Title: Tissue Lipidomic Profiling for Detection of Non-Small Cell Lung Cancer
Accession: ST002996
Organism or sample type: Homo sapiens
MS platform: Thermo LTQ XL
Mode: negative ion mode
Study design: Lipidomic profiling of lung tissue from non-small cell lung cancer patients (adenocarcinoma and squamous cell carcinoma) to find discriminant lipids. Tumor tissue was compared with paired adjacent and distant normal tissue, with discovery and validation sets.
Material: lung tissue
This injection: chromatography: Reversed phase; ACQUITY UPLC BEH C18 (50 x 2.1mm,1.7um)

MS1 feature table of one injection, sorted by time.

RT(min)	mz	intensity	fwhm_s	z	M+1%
1.23	401.2452	2.0e5	8	-	-
1.23	312.2536	2.0e5	5	-	-
1.23	931.6154	1.5e5	10	-	-
1.23	149.8307	1.0e5	8	-	-
1.23	210.0045	1.0e5	42	-	-
1.23	625.3350	1.0e5	8	-	-
1.23	136.8901	8.9e4	10	-	-
1.23	109.0711	8.3e4	8	-	-
1.23	466.3091	7.2e4	10	-	-
1.23	547.2839	7.0e4	12	-	-
1.23	933.6272	6.8e4	10	-	-
1.23	100.9319	6.3e4	17	-	-
1.23	127.9973	5.1e4	12	-	-
1.25	416.3739	1.8e5	8	-	-
1.25	550.3143	1.7e5	11	-	-
1.25	873.5734	1.7e5	8	-	-
1.25	504.2697	1.6e5	12	-	-
1.25	1036.6094	1.5e5	7	-	-
1.25	492.3449	9.1e4	10	-	-
1.25	238.8907	7.5e4	32	-	-
1.25	957.6323	7.3e4	10	-	-
1.25	241.0111	7.0e4	14	-	-
1.25	180.8581	6.9e4	11	-	-
1.25	228.0152	5.3e4	13	-	-
1.25	175.0245	4.9e4	15	-	-
1.25	160.0502	4.9e4	10	-	-
1.25	187.0246	4.5e4	10	-	-
1.25	144.0551	4.4e4	19	-	-
1.25	131.0335	4.4e4	12	-	-
1.27	694.4282	2.1e5	11	1	26
1.27	948.5918	1.4e5	6	1	44
1.27	1111.6293	1.4e5	6	-	-
1.27	944.9266	1.4e5	11	-	-
1.27	436.2578	1.2e5	10	-	-
1.27	600.3871	1.2e5	10	-	-
1.27	697.3553	1.2e5	12	-	-
1.27	135.0170	1.0e5	12	-	-
1.27	520.2440	9.8e4	8	-	-
1.27	130.0394	7.0e4	23	-	-
1.27	248.9724	6.0e4	19	-	-
1.27	300.0481	6.0e4	14	-	-
1.29	1023.6139	1.8e5	7	1	65
1.29	339.2322	1.6e5	10	-	-
1.29	596.3923	8.6e4	6	-	-
1.29	123.9004	8.5e4	18	-	-
1.29	127.8264	7.3e4	15	-	-
1.29	234.0147	5.8e4	12	-	-
1.29	194.0196	4.1e4	11	-	-
1.29	126.0180	4.1e4	16	-	-
1.32	496.3745	1.5e5	13	-	-
1.32	180.0299	8.2e4	26	-	-
1.32	720.4442	6.6e4	10	-	-
1.32	428.3734	6.5e4	7	-	-
1.32	579.2910	6.3e4	8	-	-
1.32	118.0394	5.7e4	12	-	-
1.32	133.0392	5.5e4	10	-	-
1.32	118.9909	5.3e4	17	-	-
1.34	472.3634	3.9e5	11	1	24
1.34	508.3033	1.4e5	21	-	-
1.34	530.3240	6.0e4	10	-	-
1.34	299.9182	5.0e4	8	-	-
1.34	208.0252	4.3e4	6	-	-
1.37	239.0588	1.5e5	5	-	-
1.37	538.3503	1.1e5	11	-	-
1.37	842.9376	1.1e5	6	-	-
1.37	549.2819	1.1e5	12	-	-
1.37	796.9319	8.2e4	5	-	-
1.37	204.9558	6.9e4	6	-	-
1.39	223.0272	8.4e4	6	-	-
1.39	487.3661	6.1e4	5	-	-
1.39	207.0137	4.9e4	16	-	-
1.41	248.9597	4.0e4	6	-	-
1.43	514.3113	2.5e5	22	-	-
1.43	959.6470	1.6e5	4	-	-
1.43	540.3653	1.3e5	11	-	-
1.46	121.0027	5.6e5	87	-	-
1.46	488.3132	4.9e5	12	1	20
1.46	636.3480	3.8e5	9	1	30
1.46	421.1046	3.7e5	13	-	-
1.46	375.2533	3.3e5	9	-	-
1.46	529.3733	2.4e5	25	-	-
1.46	174.0394	2.0e5	7	-	-
1.46	558.3318	2.0e5	7	-	-
1.46	326.2696	1.8e5	6	-	-
1.46	116.0238	1.8e5	56	-	-
1.46	636.3862	1.4e5	14	-	-
1.46	510.3193	1.1e5	7	-	-
1.46	211.0824	9.1e4	7	-	-
1.48	391.2849	4.4e5	8	1	36
1.48	407.2560	4.3e5	14	1	32
1.48	321.2097	3.9e5	13	-	-
1.48	497.2882	3.7e5	14	-	-
1.48	351.2532	3.5e5	8	-	-
1.48	239.0154	3.5e5	18	-	-
1.48	642.3608	3.4e5	9	1	35
1.48	110.9836	3.2e5	14	-	-
1.48	128.9659	3.0e5	56	-	-
1.48	154.9971	3.0e5	19	-	-
1.48	594.3757	2.9e5	10	-	-
1.48	818.4826	2.7e5	18	1	55
